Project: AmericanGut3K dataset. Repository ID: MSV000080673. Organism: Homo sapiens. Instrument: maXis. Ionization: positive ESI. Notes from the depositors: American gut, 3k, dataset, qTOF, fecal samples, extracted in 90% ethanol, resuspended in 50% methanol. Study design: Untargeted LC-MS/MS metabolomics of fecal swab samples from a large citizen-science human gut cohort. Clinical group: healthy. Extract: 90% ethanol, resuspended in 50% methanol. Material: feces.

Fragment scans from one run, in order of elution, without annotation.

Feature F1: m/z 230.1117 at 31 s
#m/z	Int.
230.111	100
214.112	11
213.074	8
212.146	9
212.051	7
211.111	6
210.069	9
200.100	9
195.070	11
193.094	8
189.067	8
186.151	9
185.014	7
184.072	10
182.091	14
181.046	10
179.955	8
176.092	7
176.067	10
175.086	12
161.007	6
157.046	6
151.125	6
147.075	8
139.087	7
138.100	11
129.100	8
127.038	8
127.020	10
126.108	6
126.064	7
115.050	11
114.019	8
100.076	7
97.027	16
81.040	9

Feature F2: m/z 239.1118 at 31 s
#m/z	Int.
239.111	100
233.999	9
224.182	9
224.091	41
223.058	8
221.067	7
220.099	26
220.075	8
204.052	8
195.118	6
193.102	18
189.008	7
182.910	7
182.076	9
180.120	8
179.087	8
179.054	41
178.084	9
177.062	6
174.089	7
171.931	6
166.101	13
163.036	7
162.059	7
161.079	10
156.074	9
151.047	7
140.071	7
136.075	8
136.038	16
134.094	10
130.078	7
125.023	10
115.061	7
107.075	7
90.063	7

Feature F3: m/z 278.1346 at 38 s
#m/z	Int.
276.124	20
275.048	18
266.188	16
262.072	26
261.105	22
260.078	60
259.061	38
242.098	20
234.083	21
233.080	23
232.129	18
232.083	100
221.076	23
219.090	19
216.997	18
216.087	25
214.073	38
205.055	18
204.087	41
188.047	29
187.088	17
183.081	18
181.008	23
179.088	18
162.056	17
161.081	16
137.965	22
137.062	18
131.002	20
130.063	18
123.040	18
123.005	17
122.097	31
122.071	20
109.030	22
84.043	17

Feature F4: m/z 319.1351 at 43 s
#m/z	Int.
319.136	100
317.170	16
317.080	12
302.137	8
301.088	9
300.153	10
299.154	11
291.084	11
291.053	9
273.057	9
266.058	13
262.081	11
261.032	11
259.080	10
227.070	9
219.123	11
217.088	11
215.092	10
206.079	10
202.111	16
201.086	17
195.875	14
189.124	9
186.073	11
183.034	9
176.066	10
174.021	8
172.061	13
171.148	15
170.071	9
164.066	11
156.069	10
132.011	11
123.117	9
106.048	8
86.095	9

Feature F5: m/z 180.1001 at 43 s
#m/z	Int.
180.102	66
175.117	6
158.026	6
155.974	9
147.110	6
141.018	7
135.097	12
134.098	100
133.068	6
124.087	5
123.047	7
122.032	5
118.066	6

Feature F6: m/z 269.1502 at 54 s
#m/z	Int.
269.149	100
267.125	5
255.035	5
251.093	5
247.228	6
234.124	4
225.131	7
224.134	5
224.047	4
223.095	7
215.120	7
208.112	6
208.033	8
207.070	6
206.094	4
205.119	6
200.032	6
191.117	4
179.040	9
178.088	5
174.970	5
170.102	4
165.067	6
162.058	6
154.084	6
149.082	6
144.102	6
140.078	5
134.068	5
123.051	4
120.083	6
109.076	6
107.072	4
106.065	5
87.041	4
83.048	11

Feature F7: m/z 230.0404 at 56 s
#m/z	Int.
230.041	100
228.128	20
216.776	13
216.094	6
213.097	9
212.857	7
211.094	8
201.094	8
194.088	7
187.059	11
185.107	11
184.094	8
181.947	12
181.137	7
173.077	17
172.981	10
170.067	9
168.139	11
165.054	10
164.942	6
162.057	9
156.103	12
155.039	8
144.082	7
140.917	8
138.056	8
137.062	10
136.111	6
132.064	6
128.983	10
126.055	10
120.049	9
115.057	8
114.008	7
112.084	9
109.065	11

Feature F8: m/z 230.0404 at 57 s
#m/z	Int.
230.041	100
217.985	9
215.098	5
213.166	5
213.073	7
212.156	5
212.084	6
201.001	8
200.092	10
200.069	5
193.049	10
191.023	6
187.089	8
185.129	6
185.099	7
185.038	6
184.091	8
181.948	5
181.080	7
166.074	6
157.078	7
147.964	7
132.102	6
131.983	5
129.010	6
125.021	8
111.044	7
99.040	7
98.045	7

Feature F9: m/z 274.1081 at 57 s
#m/z	Int.
274.105	100
272.115	6
259.080	15
257.146	9
257.100	8
255.108	8
255.080	8
244.057	6
238.140	9
237.096	5
228.099	5
227.099	8
219.062	5
204.050	5
203.178	6
189.086	7
189.035	7
183.075	5
175.069	15
175.011	5
174.093	13
166.097	11
165.003	6
164.064	6
163.072	6
162.053	8
156.138	7
145.084	8
145.012	6
132.040	5
124.041	8
123.065	7
112.074	6
109.074	5
86.096	9
85.028	6

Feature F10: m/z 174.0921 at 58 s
#m/z	Int.
174.089	100
162.030	10
157.084	7
151.034	19
150.010	8
149.938	10
147.042	8
144.965	12
144.077	8
130.068	7
125.001	12
116.977	5
108.988	8

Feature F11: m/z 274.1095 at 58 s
#m/z	Int.
274.107	100
272.122	5
260.095	7
259.081	22
258.105	10
258.049	7
257.108	7
256.156	8
255.099	9
254.035	8
245.179	7
245.067	6
244.060	6
243.082	6
233.007	7
230.067	8
216.066	14
213.072	7
203.114	9
203.095	6
200.054	6
196.077	7
191.065	6
181.097	5
178.059	5
166.093	8
164.072	9
157.140	7
145.097	7
145.073	5
142.087	7
142.048	8
140.070	6
139.043	8
96.041	8
80.048	8

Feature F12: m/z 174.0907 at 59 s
#m/z	Int.
174.089	100
162.035	10
150.012	9
149.042	17
146.095	8
128.988	6
110.100	5
81.066	7

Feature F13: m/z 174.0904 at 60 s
#m/z	Int.
174.092	100
166.075	6
164.107	7
162.029	7
150.054	5
150.012	9
149.956	5
144.982	5
144.082	9
137.059	6
132.002	5
128.018	7
117.068	6
93.958	7

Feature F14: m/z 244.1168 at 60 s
#m/z	Int.
241.129	68
228.873	68
227.081	59
226.999	78
226.100	76
226.035	57
225.122	92
203.021	89
202.117	81
200.071	81
200.041	51
190.094	57
186.091	89
183.112	46
171.075	89
161.057	62
155.060	46
154.088	84
151.084	62
144.068	54
140.072	92
131.076	89
129.063	43
123.042	70
121.086	100
112.074	59
102.055	78
100.111	76
98.094	46
86.099	100

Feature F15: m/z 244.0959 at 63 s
#m/z	Int.
244.095	100
242.156	8
235.147	6
231.099	5
227.117	7
227.087	10
226.102	10
225.109	7
218.079	5
215.147	6
209.080	6
207.070	6
206.092	5
202.053	6
197.161	5
196.063	5
191.055	6
190.083	5
189.976	9
189.086	11
179.072	8
168.077	6
167.079	5
163.079	7
161.059	7
154.085	5
152.068	6
144.065	11
143.066	6
128.106	5
123.045	12
122.061	5
108.080	5
86.062	6
84.043	8
83.026	8

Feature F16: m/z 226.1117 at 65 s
#m/z	Int.
221.027	96
208.106	80
207.108	37
205.013	73
203.944	53
202.974	47
190.097	100
189.090	47
182.139	49
181.089	33
178.080	33
166.083	71
163.075	51
160.916	55
154.080	76
151.067	31
143.082	61
142.966	39
139.128	71
137.058	41
133.086	63
128.947	47
126.054	61
125.059	51
124.048	61
123.044	61
120.041	47
115.076	39
107.085	39
102.946	59

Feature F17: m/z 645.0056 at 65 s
#m/z	Int.
573.049	66
552.091	49
539.197	68
516.125	55
510.071	51
506.499	49
499.480	100
499.036	62
440.072	47
434.039	49
428.132	45
397.157	53
376.128	55
369.134	70
367.967	49
365.009	57
352.126	64
348.066	64
340.106	45
334.110	47
296.090	49
285.038	53
279.123	47
278.032	43
265.011	49
260.052	43
246.033	77
245.014	66
243.168	49
236.100	72
235.080	43
232.050	55
228.977	55
139.047	51
116.066	43
113.021	57

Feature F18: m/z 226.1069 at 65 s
#m/z	Int.
224.116	38
221.037	41
221.001	38
210.084	72
209.091	81
209.042	38
208.135	57
208.102	97
208.063	41
207.106	100
204.027	48
203.018	41
200.070	45
197.157	43
193.108	34
183.113	50
181.138	28
180.096	40
180.064	62
177.040	41
175.087	62
170.967	38
168.097	55
166.045	67
163.079	50
163.042	36
157.964	55
157.014	40
142.053	45
140.082	28
137.073	45
131.928	36
126.059	45
125.037	53
114.067	48
88.907	45

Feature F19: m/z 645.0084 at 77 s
#m/z	Int.
643.210	58
637.711	100
635.540	66
626.210	55
612.231	47
599.002	50
595.129	90
579.641	92
579.002	58
578.141	58
570.013	58
539.543	61
498.586	100
446.098	42
440.944	45
438.473	55
428.954	53
414.151	50
412.192	74
382.197	55
355.063	79
350.154	58
337.053	97
316.106	61
277.064	79
242.065	76
217.065	82
181.066	92
141.092	61

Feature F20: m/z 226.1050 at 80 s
#m/z	Int.
226.106	100
219.089	9
216.111	9
207.980	8
207.107	9
207.070	9
202.018	5
201.995	7
197.091	12
195.059	17
184.983	5
184.001	8
181.133	7
181.098	5
179.112	7
179.058	5
179.003	10
178.096	7
166.960	7
162.052	6
161.945	6
155.974	5
152.951	8
150.058	9
139.092	5
138.051	9
137.060	6
128.041	10
126.057	16
123.112	9
97.064	8
83.068	9

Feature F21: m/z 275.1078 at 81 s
#m/z	Int.
275.107	100
259.110	11
256.089	5
240.951	6
235.068	6
232.080	6
231.070	7
230.150	5
220.063	7
219.068	4
217.993	5
212.130	9
207.007	4
205.082	4
202.019	4
198.061	5
192.104	4
185.059	3
184.092	3
179.084	7
175.108	3
174.088	5
158.029	5
153.089	5
138.055	7
121.055	6
120.020	4
112.078	7
100.066	3

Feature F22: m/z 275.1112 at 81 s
#m/z	Int.
275.108	100
270.918	5
268.991	7
268.018	5
257.135	5
257.078	5
256.122	4
256.084	5
248.836	4
238.133	5
238.066	5
231.077	14
204.067	5
201.099	7
199.105	5
198.078	4
197.003	8
193.088	5
186.086	5
174.085	11
164.044	5
163.037	5
160.087	5
157.016	6
146.996	7
143.021	5
139.011	4
137.022	5
129.101	6
123.044	7
114.950	6

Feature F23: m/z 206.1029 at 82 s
#m/z	Int.
189.072	8
188.070	100
188.019	2
183.056	3
171.065	2
170.066	4
162.992	3
161.073	2
160.092	3
159.092	11
146.058	33
144.079	6
143.073	2
142.065	3
141.092	4
135.110	3
135.082	2
118.067	5
117.056	2
100.990	3
91.954	3
88.038	3

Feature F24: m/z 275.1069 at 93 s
#m/z	Int.
275.109	100
271.124	5
256.109	2
249.105	5
243.059	3
231.087	5
230.066	4
224.076	5
184.073	5
182.132	4
173.064	4
162.079	2
147.106	3
145.033	3
143.075	4
133.032	3
129.105	3
127.046	3

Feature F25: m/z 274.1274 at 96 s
#m/z	Int.
263.031	36
258.087	32
256.123	61
256.081	36
254.150	46
251.026	46
250.007	43
247.096	57
245.181	50
245.150	37
245.065	39
237.081	100
234.947	54
231.089	77
229.019	70
219.138	95
218.077	41
214.115	57
214.086	54
212.088	52
196.097	50
181.061	45
157.099	62
136.074	46
129.103	50
129.062	48
124.070	55
87.046	30

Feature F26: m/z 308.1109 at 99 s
#m/z	Int.
308.109	100
306.124	18
306.090	10
306.066	11
306.041	7
300.168	9
290.150	15
290.102	10
285.102	9
280.134	7
266.102	9
254.079	9
233.051	6
222.152	11
209.104	7
207.107	10
192.102	8
190.064	6
189.029	7
176.032	8
174.051	6
170.094	8
168.101	9
164.050	12
163.037	6
156.967	11
151.042	7
146.021	7
139.038	8
137.070	5
131.086	9
123.042	9
120.078	8
114.064	7
98.975	8
97.031	8

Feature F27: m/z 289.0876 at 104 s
#m/z	Int.
289.088	100
276.089	4
272.111	10
269.094	4
253.073	5
252.079	3
247.146	3
241.118	4
239.075	3
237.042	4
235.096	4
231.086	12
228.999	4
223.106	6
216.071	3
211.067	4
207.054	4
205.109	5
195.051	3
185.105	4
183.090	3
176.110	6
175.121	3
174.994	4
172.117	4
171.115	3
171.043	3
165.066	5
161.015	4
160.054	3
159.955	4
136.074	4
131.052	3
127.048	3
105.069	4
105.040	6

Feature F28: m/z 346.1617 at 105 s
#m/z	Int.
346.161	100
344.166	13
344.113	13
332.116	7
330.100	6
326.130	7
317.811	6
310.143	6
309.154	10
286.138	12
286.105	9
285.141	13
285.068	8
283.030	9
276.144	6
268.115	9
258.106	6
246.151	6
244.117	9
244.059	6
226.113	9
226.089	7
221.045	6
213.158	7
202.055	8
186.095	9
185.111	6
185.083	11
184.068	10
157.100	9
148.034	7
133.084	7
127.036	9
111.044	8
110.030	8
86.099	6

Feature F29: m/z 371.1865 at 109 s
#m/z	Int.
371.191	100
368.763	6
358.009	9
355.956	8
353.185	12
344.051	6
337.085	9
333.090	9
331.169	7
324.128	7
312.014	7
310.132	6
305.089	7
304.043	7
294.331	8
271.937	6
268.131	13
253.057	7
240.132	6
226.068	8
223.106	7
215.099	6
207.109	6
206.086	6
195.099	6
181.046	6
176.109	7
158.119	8
148.079	6
144.103	8
144.056	6
140.082	6
130.086	8
127.039	12
100.040	7
98.089	8

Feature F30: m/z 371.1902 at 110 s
#m/z	Int.
371.195	100
369.176	10
369.131	4
362.178	4
352.183	3
352.153	4
329.262	5
323.178	3
309.158	5
306.113	4
296.045	4
285.088	3
263.943	3
252.749	4
247.936	4
241.160	3
238.141	4
238.105	5
227.963	4
225.167	4
220.095	4
217.832	3
207.118	3
207.057	3
199.047	5
197.858	4
182.170	4
176.001	4
160.110	3
151.054	3
146.095	6
144.071	4
140.068	3
115.088	5
110.067	3
103.854	6

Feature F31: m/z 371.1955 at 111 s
#m/z	Int.
371.194	100
369.218	7
369.173	10
369.116	7
353.177	5
351.154	7
341.050	7
326.112	8
322.867	5
322.162	5
315.093	5
295.110	6
285.160	6
278.138	5
256.117	5
249.194	5
244.116	5
239.119	8
229.066	8
215.027	5
212.099	5
210.090	5
198.101	9
197.107	5
191.072	6
180.179	5
172.059	5
170.093	5
163.042	5
153.073	5
144.084	5
143.081	5
116.069	5
114.073	6
109.071	6
108.043	5

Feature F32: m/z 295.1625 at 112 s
#m/z	Int.
295.162	100
293.144	21
281.034	10
278.125	9
277.123	12
276.142	29
252.128	10
247.106	10
239.082	9
237.072	16
236.106	11
229.931	16
223.044	10
221.102	13
219.071	9
208.099	12
207.060	10
204.936	12
195.112	18
188.076	12
186.126	10
184.062	11
179.082	11
177.098	18
171.087	9
168.075	11
163.054	12
161.051	9
145.075	9
140.082	13
138.128	11
134.095	10
131.051	10
125.009	10
96.089	9
94.034	10

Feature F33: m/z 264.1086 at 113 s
#m/z	Int.
264.106	100
261.133	6
259.011	7
256.134	6
253.063	8
247.096	5
231.078	35
217.101	6
211.085	11
210.064	6
205.084	7
204.108	6
204.064	9
203.980	6
203.073	9
201.077	6
201.043	6
191.131	5
189.106	5
183.075	6
176.097	6
164.070	11
163.037	6
159.097	6
157.065	6
156.081	6
155.073	9
142.014	6
137.047	7
134.061	5
129.973	8
122.071	6
112.991	6
110.068	5
101.021	6
87.044	6

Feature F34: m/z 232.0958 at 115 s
#m/z	Int.
232.095	100
215.087	4
214.120	6
214.096	10
213.071	9
197.083	4
188.067	4
186.085	6
183.040	4
160.074	4
151.061	6
140.105	6
139.054	5
138.055	4
132.101	7
132.069	6
117.058	7
114.028	6
113.061	4
86.095	4

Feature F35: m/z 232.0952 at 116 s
#m/z	Int.
232.096	100
213.170	4
213.107	4
204.101	4
201.095	2
197.132	2
189.072	2
188.107	3
188.072	5
187.082	2
186.087	4
183.089	4
177.132	4
177.052	2
172.997	2
148.089	4
135.012	3
133.071	2
132.095	3
128.031	3
121.013	3
117.060	2

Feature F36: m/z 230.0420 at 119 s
#m/z	Int.
230.041	100
219.030	6
214.053	4
211.121	8
211.097	10
210.111	10
209.003	6
197.062	6
188.046	4
184.073	7
173.130	4
169.071	7
168.068	7
166.125	4
164.110	4
159.972	7
158.113	5
152.071	4
152.045	5
151.060	4
150.034	7
142.092	6
140.107	4
127.056	6
124.020	5
117.042	5
115.037	4
101.064	10
98.977	6

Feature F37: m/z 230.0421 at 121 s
#m/z	Int.
230.044	100
223.851	9
213.120	6
213.029	7
211.117	16
211.094	11
211.023	8
210.116	6
196.071	5
194.077	9
193.015	5
187.953	7
184.088	8
183.057	9
171.093	8
167.056	5
166.095	9
162.051	10
153.107	6
152.065	7
139.089	7
126.053	7
86.093	13
81.034	7

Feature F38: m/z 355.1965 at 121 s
#m/z	Int.
355.196	100
353.176	17
353.141	18
338.186	10
337.138	14
337.042	8
321.045	7
315.688	7
309.131	7
296.148	8
295.175	19
288.136	7
287.138	8
279.095	8
266.144	8
266.114	9
266.064	7
263.135	14
253.162	7
246.006	9
240.109	7
239.148	10
218.113	7
211.153	10
211.113	7
208.131	11
195.097	11
192.050	7
185.057	9
173.079	7
172.003	8
170.092	15
161.060	7
141.071	7
137.096	9
132.062	8

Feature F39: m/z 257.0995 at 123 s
#m/z	Int.
257.099	100
254.090	5
251.023	5
246.082	5
243.872	3
241.068	5
239.140	4
238.112	5
238.052	3
235.054	5
234.963	3
229.068	3
223.092	4
219.133	5
219.093	4
214.122	4
210.058	3
209.048	5
207.033	4
197.093	4
189.071	4
185.109	3
176.076	5
173.997	3
171.010	5
168.086	4
165.045	6
157.017	4
156.097	4
152.998	4
138.091	3
136.073	4
135.860	4
129.053	3
126.063	4
122.052	4

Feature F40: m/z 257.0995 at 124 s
#m/z	Int.
257.098	100
253.071	3
253.022	3
248.106	5
245.943	3
242.071	3
239.093	6
238.055	6
235.018	3
228.168	2
227.117	3
223.085	6
222.079	6
214.997	2
212.077	3
212.037	4
210.052	2
201.120	2
189.018	4
169.105	2
168.084	2
166.087	3
156.992	3
154.046	2
151.992	2
151.034	3
148.087	3
142.981	3
138.084	2
135.091	3
120.083	2
112.106	2
112.071	2
95.085	3
84.045	2
81.044	3
